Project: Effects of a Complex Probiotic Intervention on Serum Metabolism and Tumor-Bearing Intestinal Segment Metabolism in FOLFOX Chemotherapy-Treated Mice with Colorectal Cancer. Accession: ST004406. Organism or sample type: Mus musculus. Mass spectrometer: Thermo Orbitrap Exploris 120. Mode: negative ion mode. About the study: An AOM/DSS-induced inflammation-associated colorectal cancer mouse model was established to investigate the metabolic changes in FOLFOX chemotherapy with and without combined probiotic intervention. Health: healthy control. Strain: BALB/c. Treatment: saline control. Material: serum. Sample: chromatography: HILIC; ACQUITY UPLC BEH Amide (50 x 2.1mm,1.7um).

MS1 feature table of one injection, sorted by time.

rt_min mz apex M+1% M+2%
1.58 861.658 2.1e5 - -
1.58 1143.766 1.8e5 101 -
1.58 798.659 1.6e5 - -
1.58 827.582 1.0e5 - -
1.58 906.753 1.0e5 - -
1.58 1079.260 9.7e4 - -
1.59 1016.011 5.7e5 - -
1.59 305.053 5.2e5 - -
1.59 838.502 4.6e5 108 -
1.59 836.505 4.1e5 - -
1.59 931.257 3.2e5 - -
1.59 1011.759 2.9e5 - -
1.59 1105.514 2.6e5 - -
1.59 1170.770 2.4e5 - -
1.59 1104.517 2.2e5 - -
1.59 167.033 2.1e5 - -
1.59 1076.016 1.8e5 - -
1.59 307.050 1.7e5 - -
1.59 922.576 1.7e5 - -
1.59 1184.519 1.7e5 - -
1.59 766.666 1.6e5 - -
1.59 1157.519 1.6e5 128 -
1.59 976.681 1.5e5 - -
1.59 915.511 1.5e5 - -
1.59 108.919 1.2e5 - -
1.59 354.984 1.0e5 - -
1.59 924.575 1.0e5 - -
1.59 198.017 9.6e4 - -
1.60 905.600 4.6e5 51 70
1.60 872.007 3.3e5 - -
1.60 1010.760 2.6e5 - -
1.60 932.755 2.3e5 - -
1.60 876.667 1.8e5 - -
1.60 1187.015 1.6e5 - -
1.60 904.589 1.3e5 - -
1.60 838.748 1.3e5 - -
1.60 764.670 1.3e5 - -
1.60 94.405 1.2e5 - -
1.61 981.341 4.4e5 - -
1.61 797.647 3.1e5 - -
1.61 94.294 2.8e5 - -
1.61 1048.684 2.4e5 - -
1.61 93.959 2.4e5 - -
1.61 942.759 1.9e5 - -
1.61 1132.014 1.7e5 75 -
1.61 903.258 1.5e5 137 -
1.61 1103.518 1.5e5 - -
1.61 1016.342 1.5e5 - -
1.61 1159.516 1.5e5 124 -
1.61 928.760 1.4e5 - -
1.61 795.638 1.4e5 - -
1.61 816.583 1.1e5 - -
1.61 470.278 9.5e4 - -
1.62 1106.013 2.4e5 - -
1.62 1009.761 2.2e5 - -
1.62 1171.768 2.2e5 98 -
1.62 1185.018 2.1e5 - -
1.62 835.507 2.0e5 - -
1.62 1145.765 1.9e5 - -
1.62 1173.765 1.8e5 - -
1.62 1090.765 1.6e5 - -
1.62 980.341 1.6e5 - -
1.62 869.673 1.6e5 - -
1.62 291.208 1.5e5 - -
1.62 906.253 1.4e5 - -
1.62 729.001 1.3e5 - -
1.62 94.070 1.2e5 - -
1.62 339.209 1.1e5 - -
1.63 739.551 1.7e6 44 -
1.63 730.499 2.4e5 - -
1.63 1170.269 2.1e5 - -
1.63 1064.762 2.1e5 - -
1.63 1080.511 1.6e5 - -
1.63 820.334 1.2e5 - -
1.63 919.560 1.2e5 - -
1.63 731.331 1.1e5 - -
1.63 1105.269 9.7e4 - -
1.64 1049.349 3.9e5 - -
1.64 1033.013 3.7e5 - -
1.64 1012.260 2.6e5 - -
1.64 1013.347 2.3e5 - -
1.64 784.501 2.3e5 - -
1.64 208.934 1.5e5 - -
1.64 1078.263 1.4e5 - -
1.65 943.010 6.1e5 - -
1.65 1035.675 2.8e5 - -
1.65 1018.673 2.7e5 - -
1.65 903.757 2.4e5 - -
1.65 927.007 2.2e5 - -
1.65 1106.514 2.0e5 - -
1.65 729.500 2.0e5 - -
1.65 1174.264 1.5e5 - -
1.65 623.328 1.2e5 - -
1.65 782.504 1.2e5 - -
1.67 1185.518 1.6e5 116 -
1.68 222.025 6.2e5 - -
1.68 947.004 4.7e5 69 -
1.68 1018.008 4.3e5 - -
1.68 892.004 1.9e5 - -
1.68 1015.678 1.7e5 - -
1.68 1081.009 1.4e5 - -
1.69 128.035 1.6e6 - -
1.69 579.388 1.3e6 - -
1.69 81.947 7.8e5 - -
1.69 117.055 7.4e5 - -
1.69 71.014 7.0e5 - -
1.69 159.029 6.0e5 - -
1.69 461.326 4.9e5 - -
1.69 72.943 4.0e5 - -
1.69 89.969 3.5e5 - -
1.69 1050.515 2.8e5 - -
1.69 803.333 2.5e5 - -
1.70 221.029 1.6e6 - -
1.70 209.031 1.4e6 - -
1.70 817.596 1.4e6 61 -
1.70 110.898 1.3e6 - -
1.70 259.012 1.3e6 - -
1.70 167.020 1.2e6 - -
1.70 273.170 1.2e6 - -
1.70 655.423 1.1e6 - -
1.70 807.612 7.3e5 43 -
1.70 885.544 6.4e5 - -
1.70 303.011 6.1e5 - -
1.70 144.045 5.4e5 - -
1.70 137.986 4.7e5 - -
1.70 149.045 4.5e5 - -
1.70 361.200 4.1e5 - -
1.70 163.840 3.6e5 - -
1.70 119.034 3.6e5 - -
1.70 186.076 3.4e5 - -
1.70 351.216 3.1e5 - -
1.70 116.035 2.8e5 - -
1.70 815.580 2.4e5 - -
1.70 105.019 2.3e5 - -
1.70 315.208 2.3e5 - -
1.70 832.616 2.2e5 - -
1.70 319.239 2.2e5 - -
1.70 301.201 2.1e5 - -
1.70 219.123 2.0e5 - -
1.71 779.580 1.6e6 60 44
1.71 215.032 1.4e6 - -
1.71 883.528 1.3e6 52 -
1.71 761.536 1.1e6 - -
1.71 226.995 9.7e5 - -
1.71 790.569 9.2e5 - -
1.71 85.063 8.2e5 - -
1.71 789.566 7.9e5 - -
1.71 136.891 7.6e5 - -
1.71 777.565 7.5e5 - -
1.71 317.123 7.3e5 - -
1.71 119.946 6.7e5 - -
1.71 289.086 6.6e5 - -
1.71 778.570 6.5e5 - -
1.71 792.530 6.4e5 - -
1.71 839.496 6.1e5 54 69
1.71 217.029 5.4e5 - -
1.71 874.664 5.3e5 67 -
1.71 715.571 5.0e5 48 -
1.71 332.076 5.0e5 - -
1.71 165.018 4.8e5 - -
1.71 225.112 4.7e5 - -
1.71 473.143 4.6e5 - -
1.71 820.550 4.3e5 - -
1.71 85.174 4.0e5 - -
1.71 896.585 4.0e5 - -
1.71 309.206 3.8e5 - -
1.71 849.431 3.7e5 - -
1.71 806.603 3.2e5 - -
1.71 837.630 3.1e5 - -
1.71 686.530 3.1e5 - -
1.71 921.577 3.0e5 - -
1.71 135.894 2.8e5 - -
1.71 197.021 2.7e5 - -
1.71 372.084 2.6e5 - -
1.71 271.154 2.6e5 - -
1.71 157.061 2.3e5 - -
1.71 570.367 2.3e5 - -
1.71 312.086 2.1e5 - -
1.72 285.206 1.8e6 21 -
1.72 373.149 1.7e6 - -
1.72 82.170 1.7e6 - -
1.72 191.019 1.0e6 - -
1.72 279.134 9.6e5 - -
1.72 617.270 8.8e5 32 -
1.72 298.069 8.1e5 - -
1.72 82.282 7.6e5 - -
1.72 822.509 7.3e5 - -
1.72 122.975 6.7e5 - -
1.72 823.521 6.6e5 - -
1.72 394.102 6.1e5 - -
1.72 861.545 5.7e5 52 -
1.72 749.533 4.9e5 - -
1.72 99.008 4.7e5 - -
1.72 75.008 4.6e5 - -
1.72 227.043 4.6e5 - -
1.72 226.056 4.4e5 - -
1.72 793.477 4.4e5 37 -
1.72 825.520 4.4e5 - -
1.72 296.099 4.4e5 - -
1.72 871.423 4.3e5 - -
1.72 809.450 4.1e5 - -
1.72 614.393 4.1e5 - -
1.72 226.011 4.0e5 - -
1.72 869.422 3.9e5 - -
1.72 817.642 3.9e5 37 -
1.72 163.039 3.6e5 - -
1.72 230.024 3.4e5 - -
1.72 228.992 3.4e5 - -
1.72 593.271 3.3e5 - -
1.72 257.067 3.0e5 - -
1.72 192.958 3.0e5 - -
1.72 154.947 2.9e5 - -
1.72 154.036 2.7e5 - -
1.72 85.029 2.7e5 - -
1.72 855.449 2.5e5 - -
1.72 147.066 2.4e5 - -
1.72 125.899 2.2e5 - -
1.72 365.268 2.1e5 - -
1.72 200.032 1.8e5 - -
1.73 84.620 1.9e6 - -
1.73 275.103 1.3e6 - -
1.73 163.060 1.3e6 - -
1.73 293.174 1.1e6 - -
1.73 116.928 6.8e5 - -
1.73 283.986 6.6e5 - -
1.73 84.951 6.1e5 - -
1.73 81.724 6.0e5 - -
1.73 82.172 3.4e5 - -
1.73 221.023 3.1e5 - -
1.73 81.836 3.0e5 - -
1.73 843.658 3.0e5 - -
1.73 329.151 3.0e5 - -
1.73 236.104 2.7e5 - -
1.73 323.221 2.6e5 - -
1.73 803.628 2.5e5 - -
1.73 337.118 2.5e5 - -
1.73 869.600 2.4e5 - -
1.73 924.597 2.0e5 - -
1.73 815.626 2.0e5 - -
1.73 145.050 2.0e5 - -
1.73 79.957 2.0e5 - -
1.73 261.087 1.6e5 - -
1.73 229.011 1.6e5 - -
1.74 787.594 1.9e6 42 -
1.74 871.687 1.6e6 58 15
1.74 726.519 1.5e6 22 -
1.74 129.055 6.7e5 - -
1.74 127.948 5.6e5 - -
1.74 594.378 5.5e5 60 -
1.74 838.483 5.3e5 - -
1.74 869.670 5.0e5 59 -
1.74 131.034 4.9e5 - -
1.74 685.525 4.6e5 - -
1.74 90.027 3.1e5 - -
1.74 816.573 3.0e5 - -
1.74 335.100 3.0e5 - -
1.74 496.245 2.8e5 - -
1.74 429.240 2.8e5 - -
1.74 781.478 2.7e5 - -
1.74 577.299 2.6e5 - -
1.74 303.216 2.5e5 - -
1.74 87.045 1.9e5 - -
1.74 208.047 1.7e5 - -
1.74 115.003 1.6e5 - -
1.75 415.159 1.7e6 24 -
1.75 214.027 1.2e6 - -
1.75 775.593 1.2e6 52 -
1.75 223.075 9.7e5 - -
1.75 134.061 9.5e5 - -
1.75 216.024 3.7e5 - -
1.75 369.227 3.0e5 - -
1.75 88.040 2.0e5 - -
1.75 833.515 2.0e5 - -
1.75 311.167 1.8e5 - -
1.77 762.539 1.8e6 - -
1.77 182.075 1.7e6 - -
1.77 84.732 1.6e6 - -
1.77 180.033 1.5e6 - -
1.77 219.058 1.1e6 - -
1.77 303.144 7.5e5 - -
1.77 805.603 6.1e5 - -
1.77 878.599 5.8e5 - -
1.77 673.526 5.0e5 37 -
1.77 835.511 4.6e5 - -
1.77 139.092 4.4e5 - -
1.77 84.843 3.9e5 - -
1.77 580.863 3.6e5 55 -
1.77 859.555 3.6e5 - -
1.77 744.562 3.1e5 - -
1.77 542.336 2.5e5 - -
1.77 227.200 2.2e5 - -
1.77 857.671 2.0e5 - -
1.77 245.102 1.9e5 - -
1.77 748.524 1.6e5 - -
1.78 176.038 1.9e6 - -
1.78 189.058 1.2e6 - -
1.78 181.086 1.2e6 - -
1.78 843.580 1.1e6 49 -
1.78 112.985 9.1e5 - -
1.78 224.001 7.4e5 - -
1.78 819.538 7.4e5 - -
1.78 73.029 5.7e5 - -
1.78 179.988 4.6e5 - -
1.78 232.064 4.1e5 - -
1.78 116.972 4.1e5 - -
1.78 162.022 4.0e5 - -
1.78 80.391 3.9e5 - -
1.78 84.396 3.8e5 - -
1.78 701.411 3.6e5 - -
1.78 113.024 3.2e5 - -
1.78 821.539 3.2e5 - -
1.78 518.360 2.8e5 - -
1.78 520.375 2.6e5 - -
1.78 566.381 2.4e5 - -
1.78 133.050 2.3e5 - -
1.78 114.055 1.9e5 - -
1.79 750.537 1.4e6 - -
1.79 158.060 8.0e5 - -
1.79 130.087 4.6e5 - -
1.79 83.063 3.7e5 - -
1.79 267.991 3.6e5 - -
1.79 121.029 2.8e5 - -
1.79 83.174 1.9e5 - -
1.79 325.183 1.9e5 - -
1.80 616.468 1.2e6 46 -
1.80 572.347 1.1e6 32 -
1.80 393.263 8.4e5 30 -
1.80 629.319 8.4e5 - -
1.80 975.571 5.3e5 48 -
1.80 608.390 4.9e5 42 -
1.80 143.034 4.1e5 - -
1.80 187.097 3.8e5 - -
1.80 552.308 3.2e5 - -
1.80 151.039 3.2e5 - -
1.80 803.587 2.5e5 - -
1.80 356.097 2.5e5 - -
1.80 269.247 2.4e5 - -
1.80 668.443 1.3e5 - -
1.81 605.320 1.8e6 25 26
1.81 492.344 1.5e6 32 -
1.81 642.425 1.5e6 40 32
1.81 115.040 1.5e6 - -
1.81 193.050 1.3e6 - -
1.81 1101.655 7.7e5 62 -
1.81 528.306 6.6e5 - -
1.81 307.093 5.9e5 - -
1.81 636.258 5.0e5 - -
1.81 768.455 3.9e5 - -
1.81 614.275 3.3e5 - -
1.81 643.309 3.1e5 - -
1.81 628.409 2.7e5 - -
1.81 652.233 2.7e5 - -
1.81 145.014 2.6e5 - -
1.81 638.321 2.6e5 - -
1.81 865.650 2.4e5 - -
1.81 294.178 2.3e5 - -
1.81 669.446 2.3e5 - -
1.81 229.064 2.1e5 - -
1.81 638.402 1.7e5 - -
1.81 1128.676 1.7e5 - -
1.81 111.019 1.6e5 - -
1.81 118.969 1.5e5 - -
1.81 852.535 1.5e5 - -
1.82 1081.688 1.7e6 55 44
1.82 94.980 1.5e6 - -
1.82 437.266 1.4e6 - -
1.82 616.291 1.1e6 21 60
1.82 506.323 1.0e6 - -
1.82 146.965 8.5e5 - -
1.82 514.305 8.3e5 27 31
1.82 1105.742 7.2e5 - -
1.82 632.264 6.7e5 31 86
1.82 796.367 6.2e5 40 -
1.82 435.250 5.2e5 - -
1.82 640.335 5.1e5 - -
1.82 604.322 4.8e5 - -
1.82 97.040 4.4e5 - -
1.82 177.040 4.3e5 - -
1.82 211.108 4.0e5 - -
1.82 656.308 3.1e5 - -
1.82 1125.711 3.0e5 - -
1.82 684.348 2.7e5 - -
1.82 119.016 2.6e5 - -
1.82 642.333 2.4e5 - -
1.82 624.387 2.4e5 - -
1.82 607.379 2.0e5 - -
1.82 488.090 1.9e5 - -
1.82 863.636 1.9e5 - -
1.82 187.018 1.6e5 - -
1.82 205.159 1.6e5 - -
1.83 544.315 1.5e6 34 42
1.83 433.235 9.6e5 - -
1.83 664.378 9.5e5 42 -
1.83 612.259 7.5e5 38 49
1.83 652.454 4.3e5 42 -
1.83 610.371 3.9e5 - -
1.83 662.360 3.8e5 - -
1.83 1104.673 3.6e5 62 -
1.83 792.336 3.5e5 - -
1.83 640.410 3.3e5 - -
